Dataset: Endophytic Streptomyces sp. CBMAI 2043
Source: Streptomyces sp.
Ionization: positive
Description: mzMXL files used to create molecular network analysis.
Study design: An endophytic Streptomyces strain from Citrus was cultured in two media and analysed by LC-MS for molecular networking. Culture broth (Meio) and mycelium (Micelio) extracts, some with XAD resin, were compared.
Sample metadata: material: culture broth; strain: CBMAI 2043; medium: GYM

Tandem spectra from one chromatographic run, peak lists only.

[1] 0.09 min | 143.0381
- 56.964: 69
- 60.986: 999
- 61.007: 30
- 62.929: 166
- 62.982: 20
- 64.928: 41
- 78.997: 108
- 88.992: 124
- 102.013: 306
- 103.956: 73
- 105.955: 38
- 120.024: 79
- 128.107: 23
- 131.962: 28

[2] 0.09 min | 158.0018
- 56.940: 57
- 59.006: 114
- 60.987: 45
- 63.004: 97
- 65.039: 42
- 72.985: 129
- 78.998: 55
- 97.966: 87
- 102.013: 999
- 103.007: 130
- 116.107: 39
- 120.024: 399
- 121.051: 400
- 138.039: 66

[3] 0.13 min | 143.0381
- 56.964: 63
- 60.986: 999
- 62.929: 197
- 64.927: 43
- 78.997: 130
- 79.017: 54
- 88.992: 145
- 102.013: 439
- 103.955: 54
- 104.009: 20
- 120.024: 45
- 128.107: 24
- 131.960: 27

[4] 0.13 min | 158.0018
- 59.006: 153
- 60.986: 39
- 64.925: 44
- 72.081: 108
- 72.986: 160
- 73.085: 60
- 78.995: 94
- 84.960: 63
- 88.992: 45
- 102.013: 999
- 120.023: 135
- 121.051: 318
- 138.035: 159
- 144.094: 61

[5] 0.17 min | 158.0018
- 60.957: 53
- 60.984: 73
- 71.049: 30
- 72.987: 51
- 94.041: 39
- 102.013: 999
- 103.008: 97
- 105.071: 88
- 116.976: 85
- 119.068: 116
- 120.024: 291
- 121.051: 193
- 131.071: 52
- 138.035: 36

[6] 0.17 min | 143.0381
- 56.964: 89
- 60.986: 999
- 62.928: 186
- 64.927: 38
- 70.012: 23
- 78.997: 91
- 88.023: 23
- 88.992: 150
- 102.013: 264
- 103.956: 55
- 104.009: 38
- 120.024: 47
- 121.967: 30
- 131.962: 23

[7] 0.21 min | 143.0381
- 56.964: 97
- 60.986: 999
- 62.929: 266
- 64.928: 37
- 78.997: 105
- 79.018: 23
- 88.992: 124
- 102.013: 388
- 103.956: 49
- 104.009: 25
- 120.023: 46
- 131.961: 61

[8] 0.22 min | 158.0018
- 56.942: 95
- 72.081: 58
- 72.939: 31
- 72.986: 117
- 76.931: 33
- 94.041: 35
- 97.969: 66
- 102.013: 999
- 103.014: 21
- 120.024: 227
- 121.051: 413
- 126.128: 39
- 138.034: 77

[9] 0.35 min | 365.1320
- 74.097: 96
- 137.962: 104
- 170.906: 91
- 192.867: 95
- 244.103: 110
- 250.823: 99
- 265.886: 79
- 268.886: 192
- 272.876: 183
- 284.891: 268
- 285.900: 89
- 306.882: 94
- 325.361: 209
- 365.137: 999

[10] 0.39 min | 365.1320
- 74.098: 71
- 82.073: 110
- 83.086: 68
- 98.984: 82
- 137.962: 124
- 234.886: 74
- 238.886: 53
- 243.098: 158
- 262.922: 94
- 266.883: 87
- 284.967: 116
- 302.899: 121
- 327.190: 70
- 365.137: 999

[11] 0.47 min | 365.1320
- 98.984: 163
- 105.034: 135
- 119.045: 138
- 155.048: 278
- 185.116: 181
- 236.856: 176
- 243.100: 306
- 268.886: 260
- 284.892: 138
- 301.894: 112
- 306.908: 171
- 308.834: 187
- 314.792: 119
- 365.135: 999

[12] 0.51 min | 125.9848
- 68.935: 290
- 70.944: 744
- 74.997: 285
- 79.940: 864
- 84.960: 573
- 85.051: 285
- 86.006: 982
- 86.018: 674
- 86.097: 499
- 87.004: 891
- 93.957: 255
- 106.959: 376
- 111.968: 999
- 113.971: 291
